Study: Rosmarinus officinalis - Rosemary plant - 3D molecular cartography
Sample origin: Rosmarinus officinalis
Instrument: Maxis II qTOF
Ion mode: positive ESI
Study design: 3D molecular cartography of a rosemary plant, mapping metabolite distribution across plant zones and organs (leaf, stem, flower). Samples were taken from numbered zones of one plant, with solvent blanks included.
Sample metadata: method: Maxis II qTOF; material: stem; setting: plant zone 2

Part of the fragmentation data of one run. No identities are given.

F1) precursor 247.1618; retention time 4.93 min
strong (>30%): 124.0873
medium (5-30%): 189.1127 224.9486
weak (<5%): 247.1598

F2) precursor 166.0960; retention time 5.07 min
strong (>30%): 149.0728 166.0975
weak (<5%): 124.0865

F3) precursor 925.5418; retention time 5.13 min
strong (>30%): 437.1860 438.1805

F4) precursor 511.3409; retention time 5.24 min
strong (>30%): 511.3359
medium (5-30%): 341.1734 429.2189 436.0706 506.8461

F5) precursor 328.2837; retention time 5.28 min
strong (>30%): 74.0615 229.0967 262.2534 280.2633 296.0643 297.1462 328.2801
medium (5-30%): 121.0952 233.0919 268.0673 270.0989 314.0412 314.8979 314.9896

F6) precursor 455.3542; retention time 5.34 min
strong (>30%): 95.0861 191.1758 192.1840 203.2043 217.1897 229.1962 233.1588 247.1658 259.1722 261.1924 409.3557 437.3338 437.4001
medium (5-30%): 197.1349 199.1609 307.2616 337.9535

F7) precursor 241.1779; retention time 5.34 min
strong (>30%): 241.1754
medium (5-30%): 204.4986

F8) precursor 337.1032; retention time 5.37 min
strong (>30%): 337.1018
medium (5-30%): 205.2695 209.5007 276.8679
weak (<5%): 174.4407 252.9402

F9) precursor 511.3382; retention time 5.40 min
strong (>30%): 511.3334
medium (5-30%): 379.8716 470.1713
weak (<5%): 494.2979

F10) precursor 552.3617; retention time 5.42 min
strong (>30%): 511.3365
medium (5-30%): 208.1330 360.0397 467.3540 512.3314 547.8696

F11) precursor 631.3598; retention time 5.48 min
strong (>30%): 301.1790 353.1728
medium (5-30%): 307.1631 353.2294 371.1920

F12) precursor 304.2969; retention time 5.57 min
strong (>30%): 212.2390 304.2997
medium (5-30%): 91.0614 136.1425 212.2495 276.1440

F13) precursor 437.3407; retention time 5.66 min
strong (>30%): 201.1615 247.1685
medium (5-30%): 147.1322 185.1280 189.1583 197.1341 203.1809 219.1769 243.2147 257.1526 287.1997 391.3362 391.8555

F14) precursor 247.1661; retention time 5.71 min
strong (>30%): 124.0877 201.1646
medium (5-30%): 83.0822 95.0858 133.0953 160.9457 161.1299 165.1110 188.0798 206.1358

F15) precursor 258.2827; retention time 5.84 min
strong (>30%): 258.2807
medium (5-30%): 97.0499 235.9439 241.1019

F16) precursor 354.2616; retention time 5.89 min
strong (>30%): 182.1156 183.1014 312.2580 354.2594
medium (5-30%): 154.1243 200.1263 202.2185 224.1224 242.1400 290.6801

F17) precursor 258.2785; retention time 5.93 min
strong (>30%): 258.2804
medium (5-30%): 191.9906 230.2562

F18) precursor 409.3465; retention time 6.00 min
strong (>30%): 93.0653 159.1177 180.0060 187.1578 203.1784 205.1982 339.2808 387.1364
medium (5-30%): 141.9652 191.1736

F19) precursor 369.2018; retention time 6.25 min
strong (>30%): 369.2025
medium (5-30%): 323.2000 341.2212 365.0218

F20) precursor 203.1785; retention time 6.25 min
strong (>30%): 203.1763
medium (5-30%): 95.0880 101.9558 107.0873 109.1009 133.1002 136.1148 161.1329

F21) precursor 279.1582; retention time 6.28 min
strong (>30%): 149.0213 205.0890
medium (5-30%): 191.0748 271.9874
weak (<5%): 225.9302 279.1551

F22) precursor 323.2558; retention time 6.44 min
strong (>30%): 323.2576
medium (5-30%): 305.2472

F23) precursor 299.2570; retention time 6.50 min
strong (>30%): 83.0843 97.1011 125.0917 139.1091 152.1518 165.0527 181.1630 193.1635 207.1795 245.2317 253.1649 255.1743 258.2863 263.2332 281.2560

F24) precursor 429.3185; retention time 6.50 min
strong (>30%): 429.3210
medium (5-30%): 311.2960 411.3769

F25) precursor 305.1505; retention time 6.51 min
strong (>30%): 305.1503
medium (5-30%): 175.9565

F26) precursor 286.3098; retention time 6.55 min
strong (>30%): 286.3108
medium (5-30%): 71.0834 165.0681 203.1250 205.1163 269.2080

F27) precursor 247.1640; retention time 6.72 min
strong (>30%): 124.0867 247.1638
medium (5-30%): 124.1044 148.0841 189.1149 230.1479

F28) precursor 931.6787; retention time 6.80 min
strong (>30%): 477.3373
medium (5-30%): 258.8300 477.2644 477.4121 478.3551 479.3427 497.3450 931.6806

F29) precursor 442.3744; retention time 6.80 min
strong (>30%): 442.3747
medium (5-30%): 109.0984 150.1405 163.1480 174.1392 177.8843 189.1700 190.1693 191.1712 216.1861 220.1737 233.1893 234.1952 244.2181 255.2094 339.3109 360.1465 382.1661 396.3759 412.3697 424.3904
weak (<5%): 165.1627

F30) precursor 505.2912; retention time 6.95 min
strong (>30%): 307.1719 353.1746 505.2917
medium (5-30%): 371.1805 450.2096 498.2747

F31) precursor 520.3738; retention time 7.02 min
strong (>30%): 479.3506
medium (5-30%): 475.3196 497.3636
weak (<5%): 497.4103

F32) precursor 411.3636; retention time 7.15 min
strong (>30%): 163.1442 203.1752 231.2076 411.3669
medium (5-30%): 115.0347 135.1172 147.1159 175.1507 177.1639 183.0680 204.1833 217.1899 269.9100 273.2253 297.2633

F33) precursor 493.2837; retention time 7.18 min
strong (>30%): 101.0707 327.0792 341.1631 357.1635
medium (5-30%): 321.1310

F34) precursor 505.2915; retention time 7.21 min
strong (>30%): 353.1714 505.2968
medium (5-30%): 310.2031 315.3149 427.3311 431.2152 495.3390

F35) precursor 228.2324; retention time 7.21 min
strong (>30%): 228.2291
medium (5-30%): 135.9712 163.9591 210.2270

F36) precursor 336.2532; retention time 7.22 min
strong (>30%): 224.1265 336.2558

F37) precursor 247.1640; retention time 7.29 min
strong (>30%): 124.0870 247.1638
medium (5-30%): 148.0838 165.1171
weak (<5%): 96.0793 173.1332

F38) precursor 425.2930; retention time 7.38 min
strong (>30%): 217.1985 425.2948
medium (5-30%): 95.0842 107.0853 123.1141 177.1637 179.1405 191.1794 203.1759 219.1688 285.2432 395.3868

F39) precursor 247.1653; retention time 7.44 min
strong (>30%): 124.0882
medium (5-30%): 83.0589 125.0872 148.0841 165.1139 206.1420 247.1691
weak (<5%): 123.9669

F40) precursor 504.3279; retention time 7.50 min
strong (>30%): 236.1429 254.1399 392.1989 396.1932 444.3089
medium (5-30%): 387.2227

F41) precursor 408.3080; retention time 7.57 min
strong (>30%): 250.1798 266.1769
medium (5-30%): 81.0171 94.0306 110.1015 123.0700 164.1168 178.1176 192.1380 220.1618 221.1761 236.1571 250.2696 251.1825 294.1726 363.3224

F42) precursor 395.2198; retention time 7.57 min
strong (>30%): 331.1795 349.1884 367.1928 372.1999
medium (5-30%): 145.0135 149.1361 152.9966 159.0001 172.9841 174.9875 181.0614 187.0242 189.0250 199.0290 201.0450 213.0117 227.0584 313.1575 352.8943 354.1914 365.8542

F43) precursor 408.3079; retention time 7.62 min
strong (>30%): 81.0188 236.1638 250.1764
medium (5-30%): 94.0267 108.0419 109.0547 122.0554 136.0741 137.0836 164.1053 192.1356 220.1738 221.1777 221.2219 222.1836 243.1100 250.2062 266.1766 362.2992
weak (<5%): 137.0441 163.1098 237.1523

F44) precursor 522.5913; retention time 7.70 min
strong (>30%): 446.2920

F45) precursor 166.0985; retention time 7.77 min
strong (>30%): 124.0895 166.0975
weak (<5%): 124.1574 125.0895 148.1108

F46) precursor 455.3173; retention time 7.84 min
strong (>30%): 153.1249 455.3136
medium (5-30%): 181.0831 192.1815 195.0861 203.1904 211.1446 260.2426 261.1541 276.7495 315.2020 333.1725 336.3369 437.3466

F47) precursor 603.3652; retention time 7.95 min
strong (>30%): 283.1679 603.3605
medium (5-30%): 154.0828 223.1094

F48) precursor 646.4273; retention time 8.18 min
strong (>30%): 646.4316
medium (5-30%): 188.1377 216.0982 234.1402 262.1441 280.1492 414.2608 534.3034

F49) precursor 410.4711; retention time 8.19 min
strong (>30%): 410.4752
medium (5-30%): 158.1914 187.8651

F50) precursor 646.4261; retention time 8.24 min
strong (>30%): 646.4244
medium (5-30%): 216.1329 217.1219 262.1341 280.1539 414.2562 474.2887 535.3049 586.4074 587.4228
weak (<5%): 534.3027 637.8276

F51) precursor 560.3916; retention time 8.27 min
strong (>30%): 500.3737 560.3975
medium (5-30%): 236.1307 254.1368 305.1671 343.4057 344.2573 361.2333 388.2466 448.2723 500.4214
weak (<5%): 344.0802 344.7923 345.2982

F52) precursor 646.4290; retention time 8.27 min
strong (>30%): 646.4296
medium (5-30%): 165.1139 188.1049 216.1361 499.2792

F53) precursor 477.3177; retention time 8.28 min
strong (>30%): 153.0579 213.0724 252.1157 334.9703

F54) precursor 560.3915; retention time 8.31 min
strong (>30%): 560.3868
medium (5-30%): 300.1591 448.2596
weak (<5%): 344.8033 388.2405 448.3059

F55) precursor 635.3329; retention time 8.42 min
strong (>30%): 307.1653 635.3341
medium (5-30%): 295.1996 306.1646 308.1754 351.1561 591.3520
weak (<5%): 307.2126 308.2099 573.3384

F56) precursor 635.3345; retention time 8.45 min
strong (>30%): 635.3401
medium (5-30%): 307.1626 351.1599 352.1590 591.3349
weak (<5%): 306.1475 322.1644 323.1643 495.5862 575.3923 628.2404

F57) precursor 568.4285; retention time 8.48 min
strong (>30%): 568.4243
medium (5-30%): 91.0551 133.1050 135.0801 135.1125 136.1195 138.1028 145.0981 169.1025 171.1224 173.1254 181.1150 185.1300 187.1439 195.1180 211.1416 221.1275 247.1878 279.2053 286.2213 338.2466 476.3615

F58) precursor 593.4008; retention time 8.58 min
strong (>30%): 527.7104
medium (5-30%): 407.2014

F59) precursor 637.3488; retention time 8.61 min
strong (>30%): 307.1692 637.3483
medium (5-30%): 198.0931 223.1567 286.8230 353.1726 372.1929 521.4229 541.6804
weak (<5%): 558.8880 577.4485

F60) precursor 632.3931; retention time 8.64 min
strong (>30%): 228.1156 284.1727 285.1870 343.1886 569.3711 615.3699 632.3967
medium (5-30%): 197.1258 213.1241 215.1051 243.1279 261.1111 269.1505 281.8813 286.1832 287.2132 287.9380 315.9245 331.1890 463.9755 615.4681 616.3808
